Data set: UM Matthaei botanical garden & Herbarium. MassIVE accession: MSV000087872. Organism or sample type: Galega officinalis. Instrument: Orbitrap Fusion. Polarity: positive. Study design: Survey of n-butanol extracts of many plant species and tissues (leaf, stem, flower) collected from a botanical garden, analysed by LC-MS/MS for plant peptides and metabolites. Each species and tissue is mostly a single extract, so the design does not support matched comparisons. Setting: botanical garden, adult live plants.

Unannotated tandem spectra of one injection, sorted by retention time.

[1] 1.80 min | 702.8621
[90.9770, 86] / [158.9641, 146] / [226.9514, 1000] / [294.9389, 62] / [362.9259, 177] / [430.9136, 56]

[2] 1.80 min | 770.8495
[90.9770, 69] / [158.9644, 111] / [226.9513, 1000] / [294.9395, 87] / [362.9261, 268] / [430.9144, 118]

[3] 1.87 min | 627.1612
[239.0017, 76] / [266.9981, 93] / [275.0244, 78] / [281.0140, 95] / [289.0405, 86] / [299.0250, 172]
[313.0394, 408] / [315.0189, 76] / [317.0343, 107] / [325.0390, 127] / [331.0497, 125] / [369.0298, 72]
[383.0456, 201] / [397.0607, 104] / [401.0577, 374] / [415.0717, 1000] / [417.0468, 172] / [433.0822, 926]

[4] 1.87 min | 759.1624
[261.0280, 422] / [273.0305, 68] / [273.8329, 58] / [279.0392, 176] / [291.0397, 139] / [321.0494, 292]
[336.8867, 55] / [336.9201, 95] / [351.0595, 125] / [381.0696, 247] / [399.0810, 274] / [417.0469, 1000]
[435.0547, 62] / [441.0916, 836] / [501.1227, 58] / [561.2091, 50] / [686.9944, 49] / [746.2958, 98]

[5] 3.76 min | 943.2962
[489.1293, 1000] / [797.2400, 108] / [943.2968, 263]

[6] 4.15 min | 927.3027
[172.0992, 138] / [299.0525, 51] / [473.1344, 1000] / [781.2422, 108] / [927.3038, 230]

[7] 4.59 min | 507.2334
[64.0500, 12] / [69.0339, 12] / [185.0716, 15] / [203.0814, 273] / [209.9064, 12] / [263.1025, 105]
[300.7699, 12] / [341.0649, 13] / [389.1372, 24] / [407.1447, 120] / [407.9815, 15] / [437.1144, 11]
[507.2337, 1000]

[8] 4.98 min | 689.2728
[75.9508, 30] / [84.9797, 28] / [177.0550, 63] / [187.0867, 580] / [303.0497, 63] / [351.1690, 179]
[513.2241, 42] / [577.0667, 35] / [689.2685, 1000]

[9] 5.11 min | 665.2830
[204.0658, 42] / [301.1183, 512] / [319.1288, 1000] / [337.1395, 157]

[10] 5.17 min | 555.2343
[155.0104, 23] / [187.0866, 178] / [247.1077, 129] / [373.1381, 30] / [391.1499, 337] / [555.2324, 1000]

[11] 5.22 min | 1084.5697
[97.0289, 44] / [110.0604, 51] / [128.0705, 42] / [254.1016, 44] / [256.1179, 101] / [274.1283, 573]
[358.1485, 97] / [388.1617, 40] / [432.1499, 654] / [450.1605, 1000] / [468.1713, 53] / [1084.5688, 397]

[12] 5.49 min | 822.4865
[128.0707, 458] / [186.0763, 62] / [188.0921, 191] / [230.1021, 45] / [296.1133, 87] / [314.1229, 315]
[332.1338, 519] / [336.9057, 41] / [350.1443, 1000] / [624.4101, 353] / [642.4183, 101]

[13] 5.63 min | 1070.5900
[272.1130, 101] / [274.1284, 862] / [358.1500, 41] / [420.1856, 59] / [432.1502, 652] / [450.1602, 1000]
[468.1698, 41] / [596.2177, 60] / [1070.5879, 724]

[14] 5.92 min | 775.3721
[143.0659, 62] / [527.3206, 137] / [569.3290, 598] / [595.3074, 118] / [613.3184, 1000] / [731.3795, 124]
[775.3677, 487]

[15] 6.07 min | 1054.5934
[130.0863, 69] / [238.1073, 49] / [256.1177, 190] / [274.1282, 146] / [384.1649, 140] / [402.1755, 95]
[420.1861, 515] / [450.1596, 44] / [578.2075, 621] / [596.2181, 1000] / [1054.5935, 479]

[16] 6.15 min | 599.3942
[95.0859, 332] / [109.1016, 332] / [121.1011, 204] / [133.1012, 226] / [135.1168, 212] / [161.1325, 233]
[175.1481, 199] / [177.1640, 246] / [189.1638, 290] / [201.1631, 315] / [203.1793, 548] / [215.1794, 246]
[217.1946, 444] / [229.1956, 237] / [405.3515, 492] / [423.3622, 338] / [581.3829, 517] / [599.3992, 1000]

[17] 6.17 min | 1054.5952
[85.0289, 40] / [274.1281, 285] / [420.1862, 1000] / [450.1597, 48] / [578.2076, 479] / [596.2182, 851]
[1054.5939, 675]

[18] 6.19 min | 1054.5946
[272.1127, 52] / [274.1282, 276] / [420.1861, 1000] / [450.1597, 41] / [578.2077, 494] / [596.2182, 949]
[1054.5941, 656]

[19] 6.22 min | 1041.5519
[407.1447, 340] / [503.1659, 50] / [565.1664, 117] / [583.1767, 1000] / [601.1870, 47] / [1041.5522, 980]

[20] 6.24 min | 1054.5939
[274.1286, 293] / [420.1862, 1000] / [450.1606, 63] / [578.2081, 508] / [596.2185, 947] / [1054.5946, 582]

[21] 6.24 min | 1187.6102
[203.0815, 58] / [407.1442, 121] / [553.2025, 553] / [711.2219, 101] / [729.2341, 1000] / [1187.6104, 827]

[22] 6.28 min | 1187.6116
[203.0817, 79] / [407.1442, 199] / [553.2029, 591] / [649.2222, 44] / [711.2263, 132] / [729.2335, 1000]
[1187.6084, 715]

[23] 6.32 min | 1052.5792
[97.0285, 49] / [128.0709, 44] / [130.0866, 68] / [168.0760, 48] / [238.1072, 62] / [256.1182, 210]
[274.1274, 177] / [332.1330, 50] / [382.1495, 55] / [384.1662, 146] / [402.1775, 141] / [420.1862, 585]
[450.1631, 55] / [578.2077, 720] / [596.2181, 1000] / [1052.5822, 527]

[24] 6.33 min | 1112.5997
[128.0706, 121] / [332.1336, 1000] / [478.1915, 151] / [490.1583, 42] / [508.1658, 107] / [636.2131, 177]
[654.2234, 454] / [966.5419, 64] / [1112.6005, 216]

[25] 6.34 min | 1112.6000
[128.0706, 158] / [332.1335, 1000] / [478.1914, 205] / [490.1538, 43] / [508.1659, 134] / [636.2112, 120]
[654.2228, 316] / [966.5414, 75] / [1112.5964, 148]

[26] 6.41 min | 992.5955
[194.1175, 134] / [340.1741, 69] / [358.1860, 340] / [442.2065, 67] / [454.2070, 337] / [472.2162, 93]
[516.2074, 509] / [534.2184, 1000] / [992.5922, 417]

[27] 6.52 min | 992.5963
[154.1227, 357] / [168.0652, 52] / [194.1179, 93] / [214.0705, 89] / [336.9860, 81] / [358.1866, 410]
[454.2071, 193] / [516.2057, 253] / [534.2175, 1000] / [552.2305, 101] / [675.6756, 65] / [684.8214, 49]
[746.1585, 78] / [992.5966, 583]

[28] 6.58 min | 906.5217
[70.0658, 156] / [200.0951, 48] / [211.8611, 43] / [272.1120, 94] / [274.1286, 840] / [380.7508, 51]
[432.1493, 605] / [450.1604, 1000] / [477.9973, 59] / [891.9546, 50] / [906.5206, 420]

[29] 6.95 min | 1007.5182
[82.9098, 27] / [183.8188, 25] / [223.8510, 23] / [323.0757, 40] / [337.0031, 24] / [345.7219, 22]
[355.0600, 25] / [373.1111, 82] / [385.0740, 31] / [429.0642, 49] / [447.0756, 145] / [487.1416, 69]
[495.3300, 21] / [531.1359, 26] / [548.3218, 24] / [549.1441, 271] / [861.4468, 24] / [1007.5096, 1000]

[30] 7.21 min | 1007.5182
[75.0507, 55] / [119.0094, 58] / [127.1661, 59] / [260.3120, 55] / [337.0386, 89] / [508.0101, 73]
[549.1447, 127] / [577.7227, 67] / [670.5107, 98] / [670.6175, 85] / [746.2255, 100] / [1007.5180, 1000]

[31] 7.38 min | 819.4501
[81.0707, 54] / [86.9044, 43] / [113.0301, 43] / [149.9260, 51] / [184.0733, 166] / [218.0462, 57]
[278.7582, 55] / [327.2347, 49] / [361.0742, 207] / [439.3612, 68] / [545.6731, 51] / [817.5790, 55]
[819.4501, 1000]

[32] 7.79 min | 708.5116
[424.3658, 41] / [438.3452, 83] / [439.2032, 126] / [495.2661, 883] / [551.3284, 1000] / [607.3911, 898]
[663.4533, 588]

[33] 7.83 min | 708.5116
[437.3418, 48] / [438.3447, 71] / [439.2029, 111] / [495.2662, 922] / [551.3287, 1000] / [607.3914, 924]
[663.4535, 596]

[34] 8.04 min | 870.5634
[184.0732, 47] / [459.2172, 26] / [460.2262, 21] / [492.2517, 18] / [516.2508, 11] / [519.2386, 88]
[520.2463, 70] / [531.2387, 87] / [532.2438, 15] / [533.2553, 50] / [548.2786, 40] / [560.2414, 16]
[591.2599, 129] / [592.2660, 262] / [593.2755, 47] / [594.2770, 20] / [838.5355, 18] / [870.5621, 1000]

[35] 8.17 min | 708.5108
[424.3673, 64] / [437.3408, 90] / [438.3447, 129] / [439.2022, 112] / [495.2658, 836] / [551.3284, 1000]
[607.3909, 879] / [663.4531, 581]

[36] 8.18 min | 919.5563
[367.0936, 89] / [385.1026, 203] / [537.2494, 148] / [553.2432, 91] / [554.2523, 104] / [563.2278, 110]
[575.2659, 145] / [581.2382, 502] / [591.2605, 176] / [605.2376, 100] / [607.2529, 172] / [609.2324, 175]
[623.2490, 436] / [625.2631, 97] / [640.2521, 241] / [641.2607, 1000] / [901.5427, 218] / [919.5521, 660]

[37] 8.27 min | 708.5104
[423.3634, 42] / [424.3653, 76] / [437.3418, 97] / [438.3442, 141] / [439.2031, 106] / [495.2659, 861]
[551.3284, 1000] / [607.3907, 874] / [663.4534, 599]

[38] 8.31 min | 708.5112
[423.3634, 61] / [424.3661, 106] / [437.3410, 99] / [438.3453, 239] / [439.2040, 125] / [495.2661, 987]
[551.3286, 1000] / [607.3912, 907] / [663.4536, 615]

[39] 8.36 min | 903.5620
[503.2443, 191] / [521.2557, 109] / [537.2496, 438] / [538.2576, 429] / [547.2332, 86] / [565.2449, 473]
[581.2755, 160] / [591.2602, 55] / [606.2460, 101] / [607.2541, 338] / [609.2694, 51] / [624.2556, 110]
[625.2655, 1000] / [885.5529, 224] / [903.5577, 572]

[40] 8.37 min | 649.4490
[59.0500, 44] / [131.1069, 48] / [177.0883, 964] / [193.1197, 364] / [207.0989, 563] / [223.1301, 1000]
[253.1406, 613] / [269.1722, 86] / [299.1825, 79] / [369.2244, 50]

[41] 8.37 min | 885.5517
[547.2338, 685] / [579.2598, 87] / [606.2471, 204] / [607.2548, 1000] / [857.5574, 115] / [885.5471, 611]

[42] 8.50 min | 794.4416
[82.9076, 44] / [335.1666, 1000] / [337.0064, 50] / [337.2737, 42] / [353.1817, 45] / [376.1956, 77]
[458.1774, 42] / [471.1598, 842] / [514.2008, 40] / [599.5059, 108] / [746.1976, 47]
